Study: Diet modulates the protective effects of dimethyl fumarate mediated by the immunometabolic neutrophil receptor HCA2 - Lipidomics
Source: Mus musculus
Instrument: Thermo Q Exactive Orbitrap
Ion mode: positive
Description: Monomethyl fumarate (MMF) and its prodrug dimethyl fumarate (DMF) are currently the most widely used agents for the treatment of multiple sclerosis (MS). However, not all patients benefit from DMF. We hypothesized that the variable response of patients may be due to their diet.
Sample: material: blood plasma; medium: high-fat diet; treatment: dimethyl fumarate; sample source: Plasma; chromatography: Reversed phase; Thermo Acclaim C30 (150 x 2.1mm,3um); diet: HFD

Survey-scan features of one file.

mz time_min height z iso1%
884.7697 20.11 3.5e7 1 62
1003.7701 20.11 1.9e7 1 71
1832.4881 20.16 2.9e7 1 120
934.7837 20.16 1.2e7 1 61
922.7850 20.20 2.3e9 1 65
972.8001 20.20 5.3e8 1 69
927.7391 20.20 1.8e8 1 64
977.7549 20.20 3.5e7 1 76
521.4557 20.20 3.4e7 1 36
1806.4730 20.20 3.3e7 1 126
623.5024 20.20 3.2e7 1 40
1801.5201 20.20 3.0e7 1 128
1827.5345 20.20 2.3e7 1 134
926.7970 20.20 2.3e7 1 12
906.7594 20.20 1.9e7 1 33
820.7382 20.25 3.0e8 1 57
794.7224 20.25 1.4e8 1 51
1024.8309 20.25 2.8e7 1 61
768.7069 20.25 2.0e7 1 54
1782.4690 20.25 1.7e7 1 113
1730.4382 20.25 1.4e7 1 132
1725.4889 20.25 1.4e7 1 124
799.6777 20.25 1.3e7 1 49
495.4399 20.25 1.2e7 - -
846.7542 20.29 1.1e9 1 58
851.7089 20.29 9.5e7 1 57
573.4869 20.29 6.6e7 1 40
549.4872 20.29 4.4e7 1 42
547.4714 20.29 3.5e7 1 42
825.6936 20.29 3.0e7 1 51
1706.4405 20.29 2.5e7 1 118
1751.5037 20.29 2.3e7 1 109
1675.4735 20.29 2.2e7 1 115
1680.4267 20.29 2.0e7 1 112
1777.5192 20.29 1.7e7 1 108
523.4720 20.29 1.3e7 - -
601.5185 20.34 2.4e8 1 42
1701.4880 20.34 2.7e7 1 130
898.7855 20.39 3.9e9 1 64
872.7707 20.39 3.1e9 1 60
948.8004 20.39 6.2e8 1 66
575.5029 20.39 2.1e8 1 39
599.5029 20.39 2.0e8 1 39
903.7399 20.39 1.7e8 1 62
1753.5205 20.39 1.1e8 1 131
1779.5348 20.39 6.5e7 1 137
1727.5049 20.39 6.4e7 1 137
1758.4738 20.39 6.2e7 1 107
881.7590 20.39 6.1e7 1 75
855.7438 20.39 6.1e7 1 61
1732.4585 20.39 3.5e7 1 126
1803.5323 20.39 2.5e7 1 111
1830.5557 20.39 1.6e7 - -
1809.4912 20.39 1.6e7 - -
877.7251 20.43 1.5e8 1 56
974.8130 20.43 1.4e8 1 73
1784.4880 20.43 3.8e7 1 127
954.7585 20.43 2.1e7 - -
910.7842 20.47 2.4e7 1 60
1000.8316 20.52 9.2e7 1 72
936.7997 20.52 1.4e7 1 74
860.7705 20.56 9.2e7 1 62
886.7860 20.56 7.2e7 1 62
955.7707 20.56 3.4e7 1 72
1836.5194 20.56 2.3e7 1 116
924.8010 20.60 1.6e9 1 66
929.7551 20.60 1.4e8 1 69
625.5185 20.60 3.7e7 1 41
1805.5486 20.60 3.6e7 1 128
1810.5037 20.60 3.3e7 1 127
1831.5666 20.60 2.3e7 1 136
928.8128 20.60 1.6e7 - -
950.8156 20.65 4.2e8 1 67
976.8309 20.65 1.4e8 1 66
834.7531 20.65 1.2e8 1 55
1741.5175 20.65 2.1e7 1 104
912.7995 20.65 1.8e7 1 76
1026.8472 20.65 1.7e7 1 75
829.7985 20.69 1.4e9 1 55
570.5468 20.69 2.4e8 1 39
822.7548 20.69 1.6e8 1 56
523.4718 20.69 7.6e7 1 36
549.4875 20.69 5.6e7 1 37
853.7249 20.69 3.9e7 1 59
1712.5691 20.69 3.7e7 1 99
1717.5174 20.69 2.7e7 1 116
1691.5036 20.69 2.0e7 1 97
1787.5026 20.69 1.6e7 - -
1756.5396 20.69 1.4e7 - -
848.7704 20.74 6.1e8 1 59
603.5344 20.74 1.2e8 1 43
1686.5530 20.74 4.4e7 1 113
1782.5546 20.74 2.6e7 - -
1808.5698 20.74 2.6e7 1 75
796.7375 20.74 1.3e7 1 63
874.7867 20.78 4.6e9 1 61
900.8010 20.78 3.2e9 1 61
601.5187 20.78 4.2e8 1 44
575.5031 20.78 2.5e8 1 38
577.5190 20.78 2.0e8 1 46
879.7408 20.78 1.6e8 1 62
1757.5526 20.78 1.6e8 1 117
1731.5380 20.78 1.5e8 1 133
1783.5668 20.78 6.9e7 1 101
1762.5049 20.78 6.1e7 1 117
1736.4897 20.78 5.8e7 1 141
1705.5218 20.78 4.0e7 1 119
857.7596 20.78 3.5e7 1 69
551.5030 20.78 2.2e7 1 32
1710.4744 20.78 1.8e7 1 135
1788.5201 20.82 3.3e7 1 110
883.7741 20.82 3.0e7 1 56
905.7553 20.87 1.2e8 1 63
599.5030 20.87 2.0e7 1 48
627.5342 20.87 1.3e7 1 40
938.8161 20.87 1.2e7 - -
926.8158 20.91 6.8e8 1 63
836.7709 20.91 1.8e7 1 54
1814.5336 20.91 1.3e7 1 120
952.8316 20.96 3.3e8 1 67
888.8016 20.96 1.2e8 1 60
978.8475 20.96 1.2e8 1 71
931.7711 20.96 7.3e7 1 65
862.7864 20.96 6.8e7 1 57
914.8163 20.96 4.4e7 1 64
957.7872 20.96 4.4e7 1 64
893.7576 20.96 1.7e7 - -
983.8025 20.96 1.5e7 1 75
714.6186 21.00 9.3e8 1 54
719.5730 21.00 1.9e8 1 52
1411.2032 21.00 1.5e8 1 110
697.5917 21.00 2.4e7 1 54
1004.8626 21.00 1.6e7 1 79
702.6182 21.00 1.4e7 1 51
1401.2087 21.00 1.2e7 - -
1573.3857 21.05 3.4e7 - -
1575.3929 21.05 2.3e7 - -
1578.3400 21.05 1.8e7 1 135
876.8025 21.09 3.1e9 1 61
902.8169 21.09 2.0e9 1 65
850.7864 21.09 5.3e8 1 60
603.5344 21.09 3.7e8 1 43
577.5188 21.09 3.4e8 1 40
881.7564 21.09 1.7e8 1 66
1735.5688 21.09 6.5e7 - -
1761.5845 21.09 5.9e7 - -
1740.5225 21.09 4.7e7 - -
1766.5377 21.09 4.3e7 - -
551.5032 21.09 4.1e7 1 37
1787.5993 21.09 2.4e7 - -
629.5502 21.09 2.3e7 1 39
1792.5527 21.09 2.0e7 1 129
1709.5541 21.09 1.9e7 - -
928.8308 21.14 4.9e8 1 62
907.7712 21.14 1.5e8 1 61
664.6027 21.14 7.0e7 1 52
824.7700 21.14 4.4e7 1 57
605.5502 21.14 4.3e7 1 40
933.7851 21.14 3.6e7 1 55
855.7417 21.14 2.9e7 1 57
931.8418 21.14 2.5e7 - -
1337.1883 21.18 1.5e8 1 100
955.8499 21.18 4.1e7 - -
981.8672 21.18 1.9e7 - -
690.6188 21.27 3.0e9 1 52
1363.2057 21.27 2.5e9 1 103
369.3513 21.27 2.3e9 1 29
673.5921 21.27 1.2e8 1 50
2035.7863 21.27 6.5e7 1 175
1041.9361 21.27 6.0e7 1 84
890.8174 21.27 2.2e7 1 66
287.2730 21.27 1.5e7 1 21
1364.0348 21.27 1.4e7 - -
1346.1775 21.27 1.3e7 1 108
695.5730 21.32 3.0e8 1 51
1368.1562 21.32 6.1e7 1 97
916.8313 21.32 1.6e7 1 75
716.6338 21.37 3.7e8 1 55
1389.2186 21.37 2.2e8 1 108
1377.2186 21.37 9.6e7 - -
886.8223 21.37 1.5e7 1 80
904.8328 21.41 5.1e8 1 61
878.8172 21.41 2.6e8 1 63
930.8483 21.41 2.4e8 1 67
721.5888 21.41 1.1e8 1 54
704.6338 21.41 6.7e7 1 52
909.7877 21.41 5.8e7 1 60
383.3667 21.41 4.8e7 1 31
1313.1881 21.41 4.5e7 1 104
956.8638 21.41 4.1e7 1 66
852.8014 21.41 4.0e7 1 57
605.5503 21.41 3.7e7 1 44
935.8034 21.41 3.3e7 1 55
883.7722 21.41 3.2e7 1 69
709.5893 21.41 1.8e7 - -
579.5348 21.41 1.6e7 1 43
1289.1894 21.46 3.9e8 1 96
1339.2023 21.46 1.0e8 1 97
1263.1730 21.46 7.9e7 1 92
640.6027 21.46 4.1e7 1 42
1353.2165 21.46 2.3e7 1 87
991.9203 21.46 1.6e7 1 63
1296.1508 21.46 1.3e7 1 35
1942.7189 21.46 1.2e7 1 144
1963.7869 21.50 2.0e8 1 143
1937.7722 21.50 5.0e7 1 149
1368.2360 21.50 2.8e7 1 48
649.5920 21.50 2.4e7 1 62
369.3703 21.50 1.4e7 1 29
1315.2052 21.55 2.0e9 1 98
666.6186 21.55 1.7e9 1 51
1017.9362 21.55 1.2e8 1 78
1298.1795 21.55 3.6e7 1 84
671.5730 21.59 1.9e8 1 50
1320.1567 21.59 8.5e7 1 96
1968.7322 21.59 2.1e7 1 163
1329.2180 21.64 7.8e7 1 96
680.6331 21.64 3.6e7 1 44
383.3667 21.64 3.4e7 1 32
862.8223 21.64 3.1e7 1 66
888.8381 21.64 2.7e7 1 68
565.5554 21.64 1.8e7 1 35
589.5552 21.64 1.7e7 1 41
906.8486 21.68 8.7e7 1 63
1303.2055 21.68 3.5e7 1 98
914.8534 21.68 1.7e7 1 59
958.8799 21.73 1.4e8 1 68
932.8644 21.73 1.1e8 1 66
1344.2332 21.73 3.4e7 1 74
694.6485 21.73 3.2e7 1 51
397.3825 21.73 3.1e7 1 31
880.8330 21.73 2.3e7 1 65
963.8350 21.73 1.9e7 1 67
699.6039 21.73 1.5e7 1 52
937.8192 21.73 1.5e7 1 60
1278.1918 21.73 1.3e7 1 85
984.8954 21.78 4.3e7 1 72
1333.3192 21.83 2.3e8 1 93
1976.8833 21.83 1.4e8 1 149
1984.9293 21.83 1.2e8 1 76
1331.2304 21.83 5.9e7 1 97
1325.2710 21.83 5.1e7 - -
1981.8215 21.83 2.7e7 1 132
1332.3140 21.83 2.7e7 - -
1988.8653 21.83 1.6e7 1 117
369.3511 21.88 8.8e8 1 30
1326.2777 21.88 7.5e8 1 96
1319.2360 21.88 6.7e8 1 100
668.6336 21.88 3.0e8 1 47
675.6771 21.88 1.6e8 1 50
1969.8326 21.88 9.0e7 - -
1019.9515 21.88 8.0e7 1 81
1324.1887 21.88 5.3e7 1 100
673.5892 21.88 5.2e7 1 47
1026.9949 21.88 4.6e7 1 79
1309.2514 21.88 3.5e7 1 98
1302.2082 21.88 2.7e7 - -
1975.7826 21.88 2.5e7 - -
1973.8490 21.88 1.8e7 - -
864.8368 21.88 1.3e7 1 64
1293.2204 21.92 4.5e8 1 97
1300.2622 21.92 1.6e8 1 97
1943.8167 21.92 7.9e7 1 152
1950.8705 21.92 5.4e7 1 141
1925.8597 21.92 4.0e7 1 79
890.8530 21.92 3.4e7 1 64
1276.1927 21.92 3.2e7 1 95
916.8684 21.92 2.7e7 1 68
1948.7639 21.92 1.8e7 1 148
1955.8089 21.92 1.3e7 1 150
1283.2335 21.92 1.3e7 1 80
1267.2050 21.97 1.7e8 1 97
1917.8022 21.97 9.1e7 1 145
1891.7870 21.97 5.8e7 1 142
1298.1740 21.97 4.6e7 1 97
642.6179 21.97 4.6e7 1 46
1250.1777 21.97 3.2e7 1 95
934.8795 21.97 2.8e7 1 72
1922.7497 21.97 2.7e7 1 150
1306.2207 21.97 1.6e7 - -
960.8953 22.01 5.3e7 1 66
986.9111 22.01 4.5e7 1 70
1272.1595 22.01 2.9e7 1 98
1307.2316 22.01 2.5e7 1 86
1896.7381 22.01 2.0e7 1 145
1281.2207 22.06 1.2e7 1 88
892.8714 22.16 2.6e7 1 66
918.8871 22.16 2.3e7 1 65
619.6033 22.16 1.9e7 1 44
897.8263 22.16 1.7e7 1 61
944.9022 22.16 1.5e7 1 68
593.5877 22.21 2.1e7 1 42
923.8423 22.21 1.4e7 1 65
962.9131 22.25 1.4e7 1 67
988.9288 22.25 1.4e7 1 72
1323.2697 22.35 2.5e7 1 97
1328.2235 22.35 2.0e7 1 97
920.9041 22.44 1.4e7 1 64
